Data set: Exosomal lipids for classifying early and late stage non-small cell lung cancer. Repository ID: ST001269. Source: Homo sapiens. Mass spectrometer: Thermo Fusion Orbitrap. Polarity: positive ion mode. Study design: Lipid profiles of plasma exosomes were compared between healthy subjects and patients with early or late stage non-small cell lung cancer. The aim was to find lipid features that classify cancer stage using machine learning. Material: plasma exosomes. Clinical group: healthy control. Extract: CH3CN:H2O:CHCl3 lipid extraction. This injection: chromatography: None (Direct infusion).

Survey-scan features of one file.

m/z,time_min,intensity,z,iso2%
506.317,5.26,1.5e5,-,-
801.552,5.26,1.5e5,-,-
324.217,5.26,1.4e5,-,-
258.243,5.26,1.3e5,-,-
702.864,5.44,2.3e5,-,-
294.939,5.53,1.9e5,-,-
437.186,5.53,1.1e5,-,-
760.585,5.80,3.6e5,-,-
505.425,5.80,9.5e4,-,-
270.978,5.89,2.3e5,-,-
295.190,5.89,1.1e5,-,-
474.940,5.98,1.5e5,-,-
572.845,5.98,1.5e5,-,-
542.927,5.98,1.3e5,-,-
544.333,6.16,1.2e5,-,-
468.246,6.16,1.2e5,-,-
764.574,6.25,1.7e6,1,11
389.257,6.25,1.6e6,-,-
750.559,6.25,8.6e5,1,-
488.270,6.25,1.6e5,-,-
546.312,6.25,1.5e5,-,-
474.255,6.25,1.4e5,-,-
878.809,6.25,1.3e5,-,-
778.590,6.34,5.8e5,-,-
566.570,6.34,1.2e5,-,-
316.212,6.42,3.3e7,-,-
736.543,6.42,1.7e5,-,-
242.248,6.42,1.6e5,-,-
469.183,6.42,1.6e5,-,-
379.228,6.42,1.5e5,-,-
647.459,6.42,1.3e5,-,-
388.342,6.42,1.3e5,-,-
258.243,6.42,1.3e5,-,-
432.368,6.42,1.3e5,-,-
294.240,6.42,1.2e5,-,-
278.687,6.51,2.1e5,-,-
315.309,6.51,1.7e5,-,-
324.217,6.87,1.7e5,-,-
333.206,6.87,1.7e5,-,-
431.206,6.87,1.6e5,-,-
669.637,6.87,1.5e5,-,-
424.306,6.87,1.5e5,-,-
460.239,6.87,1.5e5,-,-
503.325,6.96,2.2e6,-,-
389.257,6.96,1.7e6,1,-
906.710,6.96,7.5e5,1,-
760.585,6.96,7.0e5,-,-
601.397,6.96,6.3e5,-,-
850.786,6.96,4.9e5,-,-
537.572,6.96,2.2e5,-,-
546.312,6.96,2.0e5,-,-
737.436,6.96,2.0e5,-,-
446.296,6.96,1.8e5,-,-
569.380,6.96,1.7e5,-,-
504.302,6.96,1.7e5,-,-
402.233,6.96,1.7e5,-,-
698.499,6.96,1.7e5,-,-
226.180,6.96,1.6e5,-,-
471.307,6.96,1.6e5,-,-
470.260,6.96,1.5e5,-,-
541.348,6.96,1.5e5,-,-
374.217,6.96,1.5e5,-,-
767.614,6.96,1.4e5,-,-
293.191,7.05,2.2e5,-,-
557.343,7.05,2.0e5,-,-
715.429,7.05,1.9e5,-,-
576.323,7.05,1.9e5,-,-
316.215,7.05,1.8e5,-,-
522.340,7.05,1.8e5,-,-
456.405,7.05,1.6e5,-,-
416.249,7.05,1.5e5,-,-
571.359,7.05,1.4e5,-,-
760.576,7.05,1.4e5,-,-
265.196,7.05,1.4e5,-,-
732.554,7.05,1.3e5,-,-
426.270,7.05,1.3e5,-,-
474.402,7.05,1.2e5,-,-
821.742,7.05,1.2e5,-,-
475.237,7.14,1.6e5,-,-
503.275,7.14,1.3e5,-,-
394.754,7.23,1.9e5,-,-
350.207,7.23,1.7e5,-,-
601.397,7.59,4.6e5,-,-
468.246,7.68,1.4e5,-,-
278.687,7.68,1.1e5,-,-
284.178,7.68,1.1e5,-,-
600.401,7.95,1.5e5,-,-
690.391,7.95,1.5e5,-,-
191.107,7.95,1.2e5,-,-
690.618,8.13,1.7e5,-,-
566.570,8.13,1.5e5,-,-
284.295,8.13,1.3e5,-,-
267.195,8.13,1.2e5,-,-
316.212,8.22,2.9e7,-,-
760.585,8.22,5.9e5,-,-
850.786,8.22,5.3e5,-,-
474.255,8.22,1.5e5,-,-
240.232,8.22,1.2e5,-,-
458.260,8.22,1.2e5,-,-
850.542,8.49,1.6e5,-,-
